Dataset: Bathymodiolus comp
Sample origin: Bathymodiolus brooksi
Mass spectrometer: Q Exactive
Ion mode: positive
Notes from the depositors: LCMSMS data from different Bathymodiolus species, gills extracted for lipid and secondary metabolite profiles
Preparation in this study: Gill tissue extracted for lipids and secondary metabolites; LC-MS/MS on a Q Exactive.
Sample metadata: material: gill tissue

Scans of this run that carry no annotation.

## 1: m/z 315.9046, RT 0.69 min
{"productMz": [80.9484, 82.9455, 96.9222, 104.1074, 112.8960, 120.0034, 140.0681, 141.0717, 156.0420, 169.9857, 184.0110, 184.9798, 185.9610, 199.9848, 257.1470, 258.1501, 259.0304],
 "rel_int": [56, 27, 46, 36, 21, 50, 999, 60, 136, 22, 206, 35, 24, 245, 175, 25, 26]}

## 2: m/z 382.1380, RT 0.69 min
{"productMz": [59.0611, 74.0970, 80.9483, 82.9454, 96.9221, 98.9194, 112.8960, 114.8932, 120.0033, 134.0187, 135.9770, 140.0681, 141.0714, 149.9926, 156.0420, 157.0456, 161.0298, 169.9858, 184.0112, 185.9611, 196.8666, 257.1470, 264.0989, 271.0637, 287.0375, 324.0044, 324.9981],
 "rel_int": [23, 28, 160, 57, 106, 34, 125, 64, 235, 31, 122, 824, 33, 38, 999, 27, 22, 67, 59, 47, 28, 38, 26, 58, 38, 36, 25]}

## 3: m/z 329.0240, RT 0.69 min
{"productMz": [80.9483, 82.9454, 96.9221, 98.9845, 114.8933, 135.9770, 140.0681, 153.9908, 156.0420, 213.9260, 214.0061, 268.2629, 271.0638, 272.0668],
 "rel_int": [66, 22, 134, 102, 23, 44, 449, 71, 264, 21, 36, 28, 999, 48]}

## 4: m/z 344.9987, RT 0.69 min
{"productMz": [59.0612, 74.0971, 80.9484, 82.9454, 90.9771, 96.9222, 98.9194, 112.8959, 118.0864, 120.0033, 140.0681, 141.0718, 153.9908, 156.0420, 169.9648, 169.9859, 184.0110, 184.9798, 214.0061, 245.0983, 271.0640, 287.0379],
 "rel_int": [21, 22, 75, 38, 28, 174, 38, 92, 65, 57, 999, 48, 26, 291, 29, 100, 599, 30, 73, 32, 209, 299]}

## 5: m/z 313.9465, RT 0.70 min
{"productMz": [80.9484, 82.9454, 112.8960, 120.0034, 135.9771, 140.0681, 141.0717, 156.0422, 184.0109, 185.9612, 196.8681, 257.1470],
 "rel_int": [101, 40, 29, 149, 42, 999, 28, 39, 113, 25, 47, 111]}

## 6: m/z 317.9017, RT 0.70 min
{"productMz": [74.0970, 80.9484, 82.9455, 96.9222, 98.9194, 104.1074, 112.8960, 120.0034, 134.0187, 140.0681, 141.0718, 156.0421, 157.0458, 167.9794, 169.9857, 180.8944, 184.0110, 184.9800, 185.9610, 198.9742, 199.9849, 201.9356, 201.9825, 257.1471, 259.0305, 259.9990, 260.0276, 277.0407],
 "rel_int": [26, 93, 46, 116, 48, 32, 110, 118, 48, 999, 77, 768, 35, 30, 70, 38, 80, 27, 100, 70, 333, 92, 40, 118, 184, 25, 137, 39]}

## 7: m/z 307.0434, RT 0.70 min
{"productMz": [80.9484, 82.9454, 96.9222, 112.8960, 114.8933, 120.0033, 134.0189, 140.0681, 141.0716, 156.0421, 160.0343, 164.9205, 174.0385, 180.8944, 214.9483, 249.0827, 267.0801, 271.0640, 272.0670],
 "rel_int": [168, 33, 103, 181, 49, 56, 90, 245, 21, 74, 39, 39, 37, 106, 58, 169, 165, 999, 42]}

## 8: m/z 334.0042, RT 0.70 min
{"productMz": [74.0971, 80.9484, 82.9454, 96.9222, 98.9194, 112.8960, 114.8933, 120.0034, 140.0682, 141.0717, 156.0421, 158.0401, 164.9205, 169.9859, 184.0109, 199.9846, 214.0060, 215.9234, 215.9585, 276.0009],
 "rel_int": [24, 105, 62, 44, 32, 74, 65, 73, 999, 40, 261, 39, 33, 25, 22, 31, 21, 31, 35, 35]}

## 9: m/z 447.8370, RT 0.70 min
{"productMz": [74.0970, 80.9484, 96.9222, 98.9194, 112.8960, 114.8936, 120.0033, 135.9771, 140.0681, 141.0719, 156.0421, 157.0457, 158.0400, 169.9856, 184.0109, 185.9603, 199.9848, 215.9583, 257.1470, 258.0945, 271.0639, 287.0377, 331.0077, 390.1369],
 "rel_int": [21, 65, 66, 29, 78, 26, 49, 82, 999, 54, 547, 29, 32, 35, 103, 33, 204, 21, 97, 24, 102, 23, 21, 140]}

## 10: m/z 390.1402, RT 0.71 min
{"productMz": [80.9484, 82.9454, 96.9222, 98.9193, 112.8959, 120.0033, 135.9771, 140.0681, 141.0716, 149.0235, 153.9907, 156.0420, 164.9207, 169.9856, 184.0109, 185.9609, 199.9848, 213.9259, 214.0061, 215.9235, 215.9585, 226.0684, 244.0788, 249.0822, 257.1470, 271.0641, 272.0667, 390.1368],
 "rel_int": [161, 39, 135, 56, 180, 115, 127, 938, 120, 41, 53, 313, 46, 38, 101, 124, 212, 59, 62, 53, 60, 275, 101, 40, 36, 136, 59, 999]}

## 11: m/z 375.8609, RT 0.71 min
{"productMz": [80.9484, 82.9454, 96.9223, 98.9192, 104.1073, 112.8960, 114.8935, 120.0035, 134.0191, 140.0682, 141.0719, 156.0421, 157.0458, 169.9856, 180.8943, 184.0111, 185.9606, 198.9742, 199.9850, 201.9355, 201.9834, 214.0063, 257.1474, 258.1110, 259.0303, 260.0280, 316.9883, 317.0568],
 "rel_int": [87, 37, 129, 35, 71, 172, 44, 95, 29, 829, 49, 999, 46, 70, 46, 318, 109, 38, 446, 92, 35, 63, 85, 33, 85, 62, 40, 47]}

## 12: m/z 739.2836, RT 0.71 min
{"productMz": [74.0970, 104.1074, 112.8960, 114.8935, 135.9768, 140.0681, 141.0717, 156.0420, 157.0456, 158.0398, 184.0108, 199.9848, 257.1469, 280.0919, 432.0860, 536.1932, 593.2169, 739.2734],
 "rel_int": [46, 52, 73, 40, 31, 999, 48, 957, 58, 57, 43, 59, 143, 25, 25, 59, 28, 515]}
